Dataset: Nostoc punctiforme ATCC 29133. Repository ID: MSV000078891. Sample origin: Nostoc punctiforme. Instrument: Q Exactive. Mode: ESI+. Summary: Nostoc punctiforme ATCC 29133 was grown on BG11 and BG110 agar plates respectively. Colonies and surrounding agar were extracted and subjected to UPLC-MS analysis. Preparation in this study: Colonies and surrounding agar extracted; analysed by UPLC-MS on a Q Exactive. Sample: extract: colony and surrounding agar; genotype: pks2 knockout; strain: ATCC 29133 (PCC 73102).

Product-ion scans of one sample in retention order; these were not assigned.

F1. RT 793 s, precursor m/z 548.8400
195.003[95.4]
282.904[11.2]
339.220[13.8]
350.892[11.7]
353.304[24.5]
454.829[13.2]
457.200[14.5]
475.212[100.0]
476.215[28.4]
493.222[31.3]

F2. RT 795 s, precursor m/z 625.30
466.821[2.0]
474.831[2.3]
486.802[4.5]
514.795[4.2]
550.775[6.1]
555.264[7.6]
556.268[3.7]
560.761[4.0]
562.773[12.4]
625.302[100.0]

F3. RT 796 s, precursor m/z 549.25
195.002[87.1]
228.978[13.2]
339.220[15.3]
350.892[13.0]
353.304[20.3]
457.201[13.6]
475.212[100.0]
476.216[30.6]
493.222[31.8]
549.247[30.3]

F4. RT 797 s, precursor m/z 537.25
90.977[4.5]
107.967[6.2]
195.003[9.9]
282.904[13.2]
299.060[8.7]
300.914[8.7]
421.841[6.1]
450.823[6.4]
466.818[13.5]
537.250[100.0]

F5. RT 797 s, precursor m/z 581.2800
107.966[2.7]
282.903[2.7]
448.807[3.4]
461.198[3.6]
466.821[64.4]
467.820[6.8]
484.831[8.1]
494.815[2.9]
535.229[2.7]
581.276[100.0]

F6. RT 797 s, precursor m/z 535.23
176.992[11.6]
195.002[100.0]
299.061[8.6]
339.288[19.9]
340.291[9.6]
421.841[6.2]
452.822[6.9]
461.198[7.2]
466.821[13.2]
533.282[10.9]

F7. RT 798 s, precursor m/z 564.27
228.978[20.4]
285.004[13.6]
449.195[55.5]
467.207[49.6]
471.819[15.6]
489.227[35.4]
490.228[17.0]
507.238[20.9]
523.233[100.0]
524.237[26.9]

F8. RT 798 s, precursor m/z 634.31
339.288[100.0]
340.292[25.4]
350.891[15.1]
490.805[13.6]
502.806[10.9]
518.801[18.8]
522.778[10.4]
524.783[12.6]
542.177[14.1]
566.783[30.7]

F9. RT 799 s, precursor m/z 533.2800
73.029[4.3]
176.992[10.9]
195.002[100.0]
196.006[3.7]
339.289[22.6]
340.292[7.0]
402.846[4.2]
441.236[3.3]
452.823[2.6]
533.283[16.2]

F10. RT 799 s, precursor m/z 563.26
404.850[19.7]
449.196[48.6]
467.206[40.0]
471.818[16.2]
489.226[38.7]
490.226[20.5]
500.796[13.5]
507.240[21.7]
523.233[100.0]
563.262[15.3]

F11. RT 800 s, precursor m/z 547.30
195.002[100.0]
350.891[8.6]
353.304[26.8]
354.307[7.6]
404.850[8.7]
426.832[8.3]
454.828[20.0]
475.212[30.1]
493.224[9.0]
547.301[8.2]

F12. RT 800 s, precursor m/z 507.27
176.992[34.9]
195.002[100.0]
313.273[37.9]
314.276[8.3]
353.304[8.9]
370.875[12.0]
392.857[25.5]
415.219[13.1]
489.253[9.5]
507.267[60.4]

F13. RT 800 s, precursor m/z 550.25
90.977[9.3]
195.002[16.6]
228.978[13.8]
282.903[11.2]
339.219[16.1]
350.891[11.3]
457.201[12.6]
475.211[100.0]
476.214[28.9]
493.222[34.0]

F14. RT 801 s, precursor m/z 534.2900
176.992[10.4]
195.003[100.0]
339.288[23.5]
340.292[6.2]
402.846[4.3]
441.236[3.2]
461.199[4.3]
466.820[9.8]
479.208[3.3]
534.286[4.8]

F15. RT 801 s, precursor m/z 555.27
198.974[100.0]
288.921[38.2]
350.891[62.0]
362.885[77.1]
380.895[58.6]
416.844[43.8]
426.829[40.8]
444.839[65.9]
463.218[38.9]
555.266[57.9]

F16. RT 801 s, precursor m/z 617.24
90.977[33.1]
220.934[49.1]
260.945[37.5]
278.956[37.7]
282.903[12.5]
288.922[39.4]
350.891[100.0]
497.194[89.5]
525.191[71.2]
571.232[36.0]

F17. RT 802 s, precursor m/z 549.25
195.003[84.9]
228.978[10.3]
339.219[15.0]
350.891[10.5]
353.305[21.9]
457.200[13.1]
475.212[100.0]
476.215[24.6]
493.222[36.6]
549.247[21.9]

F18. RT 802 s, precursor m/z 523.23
86.061[15.9]
90.977[41.3]
220.934[17.5]
282.904[64.4]
300.915[28.2]
323.931[12.4]
350.892[30.6]
353.303[100.0]
370.873[13.2]
392.857[13.1]

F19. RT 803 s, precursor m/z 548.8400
195.003[100.0]
228.979[8.9]
339.220[12.1]
350.891[11.4]
353.304[20.7]
454.830[9.9]
457.200[10.5]
475.212[92.7]
476.216[22.8]
493.222[30.5]

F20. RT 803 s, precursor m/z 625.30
474.831[5.1]
492.842[3.9]
505.792[5.0]
514.795[3.8]
550.774[5.1]
555.264[6.7]
556.268[3.9]
560.767[4.0]
562.773[12.3]
625.302[100.0]

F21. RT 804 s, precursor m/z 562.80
228.978[17.9]
404.850[16.0]
449.196[41.6]
467.206[40.0]
471.819[14.6]
488.797[10.9]
489.227[42.2]
490.229[13.7]
507.237[18.4]
523.233[100.0]

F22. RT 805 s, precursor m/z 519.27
195.002[100.0]
299.061[15.4]
325.273[27.7]
404.850[53.0]
430.836[14.8]
432.840[13.2]
450.840[19.5]
456.796[14.9]
474.806[13.5]
519.266[11.5]

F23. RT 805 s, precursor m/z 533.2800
73.029[3.6]
176.992[9.0]
195.002[100.0]
196.005[2.9]
339.288[25.6]
340.292[6.3]
402.846[4.3]
428.837[2.8]
441.236[3.9]
533.283[18.5]

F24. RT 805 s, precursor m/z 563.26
228.977[14.7]
404.850[20.5]
449.197[50.3]
467.206[40.5]
471.817[14.8]
489.229[42.2]
490.227[14.6]
507.239[22.0]
523.233[100.0]
563.264[20.8]

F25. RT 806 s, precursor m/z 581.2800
360.882[7.1]
378.891[6.1]
448.808[3.6]
461.196[3.4]
466.821[53.5]
467.822[7.3]
484.830[12.0]
494.818[3.0]
535.235[6.5]
581.277[100.0]

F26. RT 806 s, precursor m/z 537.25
107.967[6.3]
195.003[9.3]
282.903[11.3]
299.060[11.1]
300.915[5.2]
382.869[4.2]
421.843[4.6]
450.826[4.3]
466.819[10.2]
537.250[100.0]

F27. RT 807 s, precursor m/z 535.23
176.992[16.2]
195.002[100.0]
299.061[7.6]
339.289[23.9]
340.291[8.9]
421.842[5.4]
452.827[6.0]
461.196[6.3]
466.822[11.8]
533.283[10.2]

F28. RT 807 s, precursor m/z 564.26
228.977[18.2]
285.003[12.3]
404.853[12.6]
449.196[48.5]
467.206[39.7]
489.227[43.2]
490.228[19.8]
507.238[20.5]
523.232[100.0]
524.237[26.0]

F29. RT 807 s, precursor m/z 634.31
155.010[8.0]
339.288[100.0]
340.292[25.8]
350.890[15.7]
490.807[11.5]
518.802[19.9]
522.782[10.0]
524.785[12.2]
548.777[7.6]
566.785[20.1]

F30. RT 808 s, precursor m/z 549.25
195.002[85.2]
228.978[13.8]
339.218[13.9]
350.891[11.3]
353.304[20.7]
457.202[11.9]
475.212[100.0]
476.215[24.9]
493.222[36.0]
549.247[23.7]

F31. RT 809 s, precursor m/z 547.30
176.992[6.2]
195.002[100.0]
350.892[6.2]
353.304[23.2]
426.833[6.0]
454.828[18.2]
472.840[5.0]
475.212[29.8]
493.222[8.0]
547.301[8.8]

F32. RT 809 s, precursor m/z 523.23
86.061[12.3]
90.977[31.6]
220.934[13.6]
282.904[42.0]
298.912[30.6]
300.914[29.0]
350.892[16.1]
353.304[100.0]
439.031[25.5]
457.041[12.0]

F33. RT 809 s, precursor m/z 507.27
176.992[30.9]
195.002[100.0]
298.911[18.1]
313.273[42.5]
370.874[9.7]
392.859[14.7]
415.221[14.6]
439.030[27.1]
505.332[11.6]
507.268[59.9]

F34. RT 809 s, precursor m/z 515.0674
338.900[44.5]
341.304[13.0]
356.910[100.0]
379.925[18.6]
402.847[12.2]
407.065[9.6]
428.840[23.0]
446.850[14.4]
451.024[12.3]
469.035[31.1]

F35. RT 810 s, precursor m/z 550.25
90.977[10.6]
195.003[18.6]
228.978[12.3]
339.219[16.4]
457.200[15.5]
475.212[100.0]
476.215[31.9]
493.223[30.8]
494.224[11.8]
498.227[9.7]

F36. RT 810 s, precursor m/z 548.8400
195.003[100.0]
228.978[8.8]
350.892[9.4]
353.304[25.2]
354.308[8.9]
439.030[13.5]
457.200[13.5]
475.212[79.8]
476.214[19.8]
493.222[28.2]

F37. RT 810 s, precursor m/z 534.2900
176.992[11.5]
195.002[100.0]
196.006[4.6]
339.288[23.6]
340.292[5.5]
402.846[4.8]
441.233[3.1]
461.197[3.2]
466.821[6.4]
534.285[5.4]

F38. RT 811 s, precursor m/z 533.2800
71.086[2.7]
73.029[3.0]
176.992[10.8]
195.002[100.0]
196.006[3.0]
339.289[26.4]
340.292[6.5]
402.847[3.0]
441.236[3.7]
533.284[16.6]

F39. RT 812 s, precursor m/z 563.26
228.978[16.9]
404.852[16.7]
439.031[21.2]
449.197[50.1]
467.206[45.8]
489.228[39.2]
490.227[17.7]
507.240[21.7]
523.233[100.0]
563.266[18.6]

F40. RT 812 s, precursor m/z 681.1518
232.939[23.6]
250.950[23.7]
368.922[100.0]
394.901[39.4]
412.912[70.4]
438.890[52.4]
456.902[64.0]
525.036[25.1]
551.016[21.2]
569.026[71.6]

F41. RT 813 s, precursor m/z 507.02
176.992[30.3]
195.002[100.0]
298.911[43.5]
313.273[42.1]
321.927[10.5]
392.856[16.3]
415.220[15.9]
439.031[53.4]
457.042[16.8]
505.333[14.4]

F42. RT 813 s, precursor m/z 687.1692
198.965[3.9]
242.954[16.6]
355.079[100.0]
356.082[14.2]
440.861[7.1]
458.873[4.3]

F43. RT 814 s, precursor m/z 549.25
195.003[92.4]
228.978[12.1]
353.305[22.4]
354.308[11.9]
439.030[17.6]
457.199[18.8]
475.212[100.0]
476.215[22.7]
493.222[32.5]
549.246[23.7]

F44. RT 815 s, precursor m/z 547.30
176.992[6.3]
195.003[100.0]
353.304[28.5]
354.309[5.8]
426.834[7.0]
439.031[13.6]
454.828[15.2]
475.212[30.7]
493.224[10.0]
547.300[10.6]

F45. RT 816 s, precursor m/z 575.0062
73.029[27.2]
362.885[22.8]
373.901[25.8]
392.858[34.1]
439.031[100.0]
457.044[22.9]
461.195[32.3]
506.817[58.5]
507.019[51.8]
535.236[34.5]

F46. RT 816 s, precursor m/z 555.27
198.974[69.5]
338.900[48.9]
350.891[39.3]
356.910[100.0]
362.885[41.0]
380.896[31.1]
444.840[31.2]
451.025[35.5]
469.035[72.2]
555.265[41.9]

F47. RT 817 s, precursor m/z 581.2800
342.869[6.4]
360.881[56.9]
377.063[15.7]
378.892[53.6]
383.899[13.6]
401.907[7.7]
466.821[44.9]
484.832[8.9]
519.010[18.2]
581.276[100.0]

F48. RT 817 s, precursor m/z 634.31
339.288[100.0]
340.292[24.5]
350.892[11.1]
490.807[11.8]
518.802[17.3]
524.786[11.0]
542.176[8.9]
551.265[7.5]
566.783[17.2]
588.971[11.8]

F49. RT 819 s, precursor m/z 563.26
228.978[11.4]
404.851[13.5]
449.196[50.5]
467.207[31.6]
471.818[10.7]
489.228[38.9]
490.228[19.2]
507.238[22.4]
523.233[100.0]
563.265[15.0]

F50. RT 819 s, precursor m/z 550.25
195.003[24.8]
196.006[8.2]
339.220[9.9]
457.199[10.1]
475.212[100.0]
476.217[26.2]
493.222[30.7]
494.224[11.2]
498.227[10.6]
550.249[10.3]

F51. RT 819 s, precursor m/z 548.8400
195.002[100.0]
228.978[8.4]
339.220[10.7]
353.304[24.6]
454.827[9.4]
457.198[10.4]
475.211[76.7]
476.215[19.5]
493.222[25.3]
498.229[8.3]

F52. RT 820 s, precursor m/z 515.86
338.900[36.1]
356.910[100.0]
379.926[14.1]
402.847[26.9]
407.067[12.5]
428.839[51.1]
429.838[15.2]
446.849[31.2]
451.858[13.9]
469.035[26.5]

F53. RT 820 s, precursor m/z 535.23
176.992[12.4]
195.003[100.0]
196.006[5.3]
299.062[5.8]
339.289[19.8]
340.292[9.5]
421.842[4.3]
461.195[5.2]
466.821[9.9]
533.284[12.8]

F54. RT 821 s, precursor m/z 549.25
195.003[97.3]
228.978[9.7]
339.221[12.5]
353.304[19.2]
457.203[11.4]
475.212[100.0]
476.216[25.6]
493.222[31.8]
498.224[11.0]
549.248[25.0]

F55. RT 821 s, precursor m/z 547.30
176.992[6.9]
195.003[100.0]
353.304[26.5]
354.307[7.1]
404.851[5.1]
426.834[5.7]
454.828[11.0]
475.212[25.6]
493.222[9.0]
547.300[9.2]

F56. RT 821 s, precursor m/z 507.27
176.992[31.2]
195.003[100.0]
313.273[40.6]
314.276[9.8]
370.876[10.4]
392.856[18.3]
415.220[17.5]
439.032[8.3]
489.259[8.3]
507.267[60.1]

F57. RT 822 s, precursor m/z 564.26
228.978[16.7]
404.850[13.5]
449.196[53.2]
450.199[14.4]
467.206[42.7]
489.228[32.0]
490.228[14.0]
507.237[19.5]
523.233[100.0]
524.238[29.8]

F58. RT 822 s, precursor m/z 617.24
220.934[42.9]
260.944[43.6]
278.953[49.6]
282.904[16.5]
288.922[30.0]
350.892[100.0]
497.192[98.8]
525.189[94.6]
526.199[27.0]
571.232[54.2]

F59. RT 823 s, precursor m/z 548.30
195.003[100.0]
339.220[9.2]
350.891[8.0]
353.304[26.6]
354.307[7.6]
454.828[13.5]
457.199[8.9]
475.212[66.8]
476.216[8.3]
493.222[21.6]

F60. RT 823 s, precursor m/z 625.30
198.973[3.3]
505.792[4.3]
514.795[3.8]
542.758[1.9]
551.794[4.1]
555.266[8.5]
556.267[7.0]
560.762[5.8]
562.772[11.0]
625.302[100.0]

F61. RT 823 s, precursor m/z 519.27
195.003[100.0]
298.911[16.2]
299.060[14.1]
325.273[31.7]
404.850[33.5]
430.836[11.0]
439.030[19.4]
450.843[11.7]
456.794[12.5]
474.806[14.0]

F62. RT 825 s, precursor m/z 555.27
198.974[100.0]
288.921[35.7]
350.891[58.1]
362.885[48.2]
380.895[34.4]
416.844[31.9]
426.827[27.5]
444.840[47.5]
463.217[42.7]
555.266[63.8]

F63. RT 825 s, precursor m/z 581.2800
360.881[5.5]
378.892[5.6]
466.821[56.1]
467.823[6.7]
484.834[10.1]
488.801[4.0]
494.819[5.8]
519.012[7.9]
535.226[6.4]
581.276[100.0]

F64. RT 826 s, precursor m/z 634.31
339.288[100.0]
340.292[25.3]
350.890[9.8]
490.804[9.3]
518.802[15.4]
522.779[7.8]
524.782[12.1]
542.181[8.9]
551.264[7.6]
566.784[20.0]

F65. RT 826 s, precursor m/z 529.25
198.974[93.3]
339.289[61.5]
340.292[18.9]
396.831[27.2]
414.841[48.9]
422.820[19.3]
428.850[18.9]
437.203[100.0]
438.207[18.1]
529.248[45.9]

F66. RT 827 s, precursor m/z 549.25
195.003[100.0]
228.977[10.7]
339.218[10.9]
353.304[21.6]
354.307[12.2]
457.201[17.3]
475.212[82.1]
476.215[22.8]
493.223[26.6]
549.248[23.7]

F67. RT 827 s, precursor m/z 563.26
228.978[17.6]
285.005[12.5]
404.850[18.7]
449.196[45.5]
467.207[37.6]
489.228[40.6]
490.227[19.0]
507.239[27.6]
523.233[100.0]
563.264[15.2]

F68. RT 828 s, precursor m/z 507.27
176.992[32.4]
195.003[100.0]
313.273[38.0]
314.276[8.1]
353.304[9.1]
370.875[8.8]
392.857[17.3]
415.220[12.4]
489.256[7.5]
507.268[59.5]

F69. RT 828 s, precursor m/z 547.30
176.992[7.0]
195.003[100.0]
350.893[5.3]
353.304[22.4]
354.308[5.8]
426.834[5.6]
454.828[15.7]
475.212[24.0]
493.223[7.0]
547.300[9.4]

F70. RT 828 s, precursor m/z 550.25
90.977[9.9]
195.003[21.5]
228.978[11.8]
339.221[11.8]
457.201[14.8]
475.212[100.0]
476.215[26.4]
493.222[31.1]
494.224[9.7]
498.232[9.5]

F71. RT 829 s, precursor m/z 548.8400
195.003[100.0]
228.977[9.3]
339.220[8.2]
353.304[25.8]
454.827[8.0]
457.199[9.6]
475.212[75.3]
476.215[18.1]
493.222[23.4]
547.294[9.0]

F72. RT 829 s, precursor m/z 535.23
176.992[11.6]
195.003[100.0]
196.006[6.0]
299.061[5.6]
339.288[20.4]
340.292[10.5]
421.840[4.9]
461.197[5.7]
466.822[8.5]
533.284[12.4]

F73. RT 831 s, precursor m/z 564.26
228.978[18.6]
285.003[13.5]
449.196[45.8]
467.207[41.2]
489.228[34.0]
490.228[14.8]
507.240[22.6]
523.232[100.0]
524.237[30.2]
564.263[12.4]

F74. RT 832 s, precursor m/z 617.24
90.977[32.9]
220.933[46.0]
250.960[26.0]
260.944[57.9]
278.954[67.1]
350.892[68.4]
497.193[93.5]
525.191[100.0]
526.193[30.6]
571.230[36.3]

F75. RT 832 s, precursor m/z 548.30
195.002[100.0]
339.221[8.0]
353.304[24.4]
354.307[7.9]
454.828[11.9]
457.200[8.6]
475.212[60.4]
476.218[6.5]
493.223[19.7]
498.228[6.4]

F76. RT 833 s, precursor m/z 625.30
288.922[4.0]
299.257[3.9]
350.893[3.9]
505.793[5.5]
514.796[4.3]
555.265[11.6]
556.269[6.0]
560.766[4.6]
562.770[12.6]
625.302[100.0]

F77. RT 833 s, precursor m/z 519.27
195.002[100.0]
298.911[9.3]
299.061[16.0]
325.272[32.1]
404.851[33.1]
430.836[9.5]
439.029[9.4]
450.845[13.1]
474.805[11.3]
519.267[16.7]

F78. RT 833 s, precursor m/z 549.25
195.002[100.0]
339.220[10.0]
353.304[19.8]
354.307[10.9]
457.200[15.6]
475.212[93.0]
476.215[21.8]
493.222[26.3]
498.227[9.8]
549.246[23.5]

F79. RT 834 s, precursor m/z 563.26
228.977[17.5]
404.851[17.1]
449.196[44.4]
467.206[47.2]
471.817[13.9]
489.227[41.3]
490.228[18.0]
507.237[23.7]
523.233[100.0]
563.262[19.2]

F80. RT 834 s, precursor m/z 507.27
176.992[30.0]
195.003[100.0]
269.039[7.5]
313.273[37.3]
314.276[8.9]
353.305[6.6]
370.875[7.4]
392.857[15.5]
415.221[13.7]
507.268[58.6]

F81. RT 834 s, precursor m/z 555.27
198.974[100.0]
288.921[22.7]
350.891[38.3]
362.886[38.9]
380.895[25.6]
416.842[17.0]
444.840[29.5]
463.219[40.8]
464.816[20.2]
555.267[54.1]

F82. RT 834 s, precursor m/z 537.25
195.002[13.7]
282.904[10.3]
299.061[11.1]
300.913[7.6]
421.840[6.9]
450.820[5.5]
461.195[5.7]
466.821[10.2]
535.297[6.8]
537.250[100.0]

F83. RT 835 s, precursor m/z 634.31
339.288[100.0]
340.292[23.7]
350.891[9.9]
490.804[8.5]
518.802[10.0]
522.778[6.7]
524.787[10.0]
542.178[11.9]
551.263[6.2]
566.784[13.7]

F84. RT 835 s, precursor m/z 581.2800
448.810[4.2]
461.195[4.6]
466.820[49.4]
467.821[6.4]
484.833[8.3]
488.801[4.3]
494.815[5.7]
519.010[4.1]
535.229[7.9]
581.276[100.0]

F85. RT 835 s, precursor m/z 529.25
198.974[90.1]
339.288[69.8]
340.291[20.8]
396.830[27.6]
414.840[36.4]
422.820[21.5]
428.851[15.2]
437.202[100.0]
438.208[26.3]
529.251[45.1]

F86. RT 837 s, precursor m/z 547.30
176.992[6.8]
195.002[100.0]
353.304[29.2]
354.307[7.7]
426.833[5.4]
454.829[13.7]
457.200[4.9]
475.212[21.9]
493.223[6.9]
547.295[8.1]

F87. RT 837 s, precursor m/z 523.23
86.060[13.1]
90.977[15.7]
220.934[7.3]
282.905[25.5]
300.915[11.8]
323.932[5.1]
350.892[11.9]
353.304[100.0]
370.875[7.9]
392.855[10.1]

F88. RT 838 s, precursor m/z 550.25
195.002[31.1]
228.978[14.5]
339.220[16.1]
354.308[8.9]
457.201[18.6]
475.212[100.0]
476.215[34.4]
493.222[40.1]
494.227[10.3]
498.228[11.3]

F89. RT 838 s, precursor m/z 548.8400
195.003[100.0]
339.220[9.2]
353.304[26.1]
354.307[9.2]
454.828[7.4]
457.199[9.4]
475.212[72.5]
476.215[13.3]
493.223[22.0]
547.299[7.7]

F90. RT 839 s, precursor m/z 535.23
176.992[12.7]
195.002[100.0]
196.006[5.1]
299.060[5.1]
339.288[21.3]
340.292[9.0]
341.302[5.2]
461.197[5.2]
466.821[7.3]
533.284[10.8]

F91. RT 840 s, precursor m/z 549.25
195.003[100.0]
228.978[9.3]
339.220[11.6]
353.304[24.3]
354.306[11.8]
457.200[10.9]
475.212[90.7]
476.215[22.7]
493.222[30.9]
549.247[25.4]

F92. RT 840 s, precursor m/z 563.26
228.977[18.9]
285.004[11.9]
404.850[14.4]
449.195[41.9]
467.207[41.5]
489.227[42.1]
490.229[15.4]
507.238[23.8]
523.233[100.0]
563.265[17.1]

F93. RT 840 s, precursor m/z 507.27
176.992[35.3]
195.003[100.0]
313.273[43.7]
314.278[7.7]
353.304[7.5]
370.874[6.3]
392.857[15.0]
415.220[17.1]
489.260[6.8]
507.268[62.0]

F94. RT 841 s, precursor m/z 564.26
228.978[20.6]
285.003[15.4]
449.196[52.4]
467.206[49.2]
489.228[41.4]
490.229[17.0]
507.239[22.1]
508.238[12.6]
523.233[100.0]
524.237[30.7]

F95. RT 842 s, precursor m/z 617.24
220.934[31.7]
260.944[41.0]
278.954[41.9]
282.904[26.0]
306.986[28.6]
350.892[68.4]
497.193[100.0]
525.189[99.9]
526.191[31.3]
571.228[46.9]

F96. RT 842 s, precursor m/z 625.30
505.793[4.3]
514.795[4.1]
541.775[3.8]
550.774[5.1]
555.268[8.9]
556.268[6.3]
557.280[5.0]
560.763[5.7]
562.773[13.8]
625.302[100.0]

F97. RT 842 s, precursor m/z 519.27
176.992[8.6]
195.002[100.0]
299.061[10.2]
325.273[33.0]
404.851[32.3]
430.836[10.5]
450.836[10.2]
456.799[9.7]
474.803[12.4]
519.270[13.4]

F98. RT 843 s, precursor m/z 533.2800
73.029[2.6]
176.992[10.5]
195.003[100.0]
196.006[3.0]
269.040[2.4]
339.288[25.6]
340.292[6.0]
402.847[3.2]
441.235[3.4]
533.283[17.3]

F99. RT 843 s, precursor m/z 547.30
176.992[5.8]
195.003[100.0]
353.304[25.0]
354.307[6.6]
426.834[4.7]
454.828[10.4]
472.840[4.0]
475.212[23.3]
493.223[7.9]
547.301[8.7]

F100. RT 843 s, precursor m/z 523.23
86.060[11.3]
90.977[16.5]
282.904[26.0]
300.914[13.8]
323.931[7.2]
350.892[12.9]
353.304[100.0]
370.875[12.5]
392.858[11.1]
521.483[7.0]

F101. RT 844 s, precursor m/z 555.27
198.974[100.0]
220.934[20.6]
288.921[23.1]
350.891[37.0]
362.884[30.6]
380.895[21.1]
444.841[28.0]
462.807[20.3]
463.218[42.8]
555.266[65.2]

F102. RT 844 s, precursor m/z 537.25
90.977[4.2]
195.003[16.8]
282.904[10.0]
299.061[8.9]
300.914[5.6]
421.840[9.1]
450.820[6.4]
466.819[8.6]
535.297[4.8]
537.250[100.0]

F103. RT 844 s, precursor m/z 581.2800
360.880[3.7]
448.807[5.0]
466.822[44.5]
467.820[5.6]
484.834[10.5]
488.803[4.0]
494.820[4.4]
517.792[3.7]
535.228[6.7]
581.277[100.0]

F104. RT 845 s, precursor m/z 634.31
155.010[7.8]
339.288[100.0]
340.292[23.8]
350.891[10.3]
502.806[5.9]
518.804[8.4]
522.780[6.2]
524.782[8.2]
542.181[12.7]
566.784[11.0]

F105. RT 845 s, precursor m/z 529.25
198.974[90.9]
339.288[59.3]
340.295[18.6]
396.828[20.2]
414.841[36.0]
422.821[15.6]
428.852[14.2]
437.203[100.0]
438.204[24.0]
529.251[47.0]

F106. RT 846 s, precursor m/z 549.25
195.003[100.0]
228.978[10.0]
339.219[8.8]
353.304[21.4]
354.308[11.9]
457.200[10.1]
475.212[85.3]
476.216[20.0]
493.221[28.4]
549.247[22.2]

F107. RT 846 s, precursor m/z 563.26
228.977[14.8]
285.004[10.5]
404.851[14.3]
449.197[50.0]
467.206[41.1]
489.227[39.2]
490.226[15.0]
507.238[24.5]
523.233[100.0]
563.263[19.6]

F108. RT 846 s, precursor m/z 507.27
176.992[32.3]
195.003[100.0]
269.039[7.7]
313.273[37.1]
314.276[8.6]
353.304[8.4]
392.857[15.0]
415.220[14.4]
489.254[7.5]
507.267[62.5]

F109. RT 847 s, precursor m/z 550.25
195.002[32.8]
228.978[11.2]
339.221[14.6]
354.307[9.6]
457.202[16.3]
475.212[100.0]
476.216[31.9]
493.223[32.3]
494.222[12.4]
498.227[9.3]

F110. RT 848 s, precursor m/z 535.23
176.992[13.8]
195.003[100.0]
196.006[5.3]
299.060[4.4]
339.288[21.7]
340.292[9.0]
341.301[4.4]
461.197[4.0]
466.822[4.7]
533.283[12.3]

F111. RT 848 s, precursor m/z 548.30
176.992[5.9]
195.003[100.0]
339.219[7.3]
353.304[24.2]
354.307[7.3]
454.828[9.5]
457.200[8.4]
475.212[59.7]
493.223[18.7]
498.229[6.1]

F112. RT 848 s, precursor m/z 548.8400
195.003[100.0]
339.220[7.9]
353.304[25.2]
354.307[7.6]
454.828[6.2]
457.201[9.7]
475.212[64.5]
476.215[16.0]
493.222[20.6]
547.299[7.7]

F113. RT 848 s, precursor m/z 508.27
176.992[29.1]
195.002[100.0]
288.921[12.2]
313.273[38.4]
314.277[11.0]
353.304[6.9]
392.858[11.7]
415.220[17.0]
489.257[6.9]
508.271[17.2]

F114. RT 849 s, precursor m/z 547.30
176.992[6.2]
195.002[100.0]
196.006[3.5]
353.304[27.3]
354.308[6.6]
426.832[4.4]
454.828[11.4]
475.212[18.1]
493.223[6.0]
547.299[9.2]

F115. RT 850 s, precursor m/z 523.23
86.061[17.7]
90.977[14.2]
184.073[6.1]
220.934[5.3]
282.904[17.7]
300.914[10.1]
350.891[8.0]
353.304[100.0]
370.875[7.1]
392.858[6.8]

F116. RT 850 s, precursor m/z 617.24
90.977[28.1]
220.934[27.2]
260.944[58.9]
278.954[50.6]
306.985[34.4]
350.892[36.6]
497.194[100.0]
525.189[98.0]
526.192[32.8]
571.229[54.2]

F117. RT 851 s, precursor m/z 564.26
228.977[17.2]
404.850[15.6]
449.196[56.6]
450.198[13.5]
467.207[42.4]
489.227[40.0]
490.229[17.8]
507.238[23.2]
523.232[100.0]
524.237[24.2]

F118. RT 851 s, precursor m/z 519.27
176.992[6.6]
195.003[100.0]
299.061[11.4]
325.272[29.4]
326.277[8.1]
404.850[27.5]
450.832[7.3]
456.794[6.5]
474.809[6.5]
519.269[11.3]
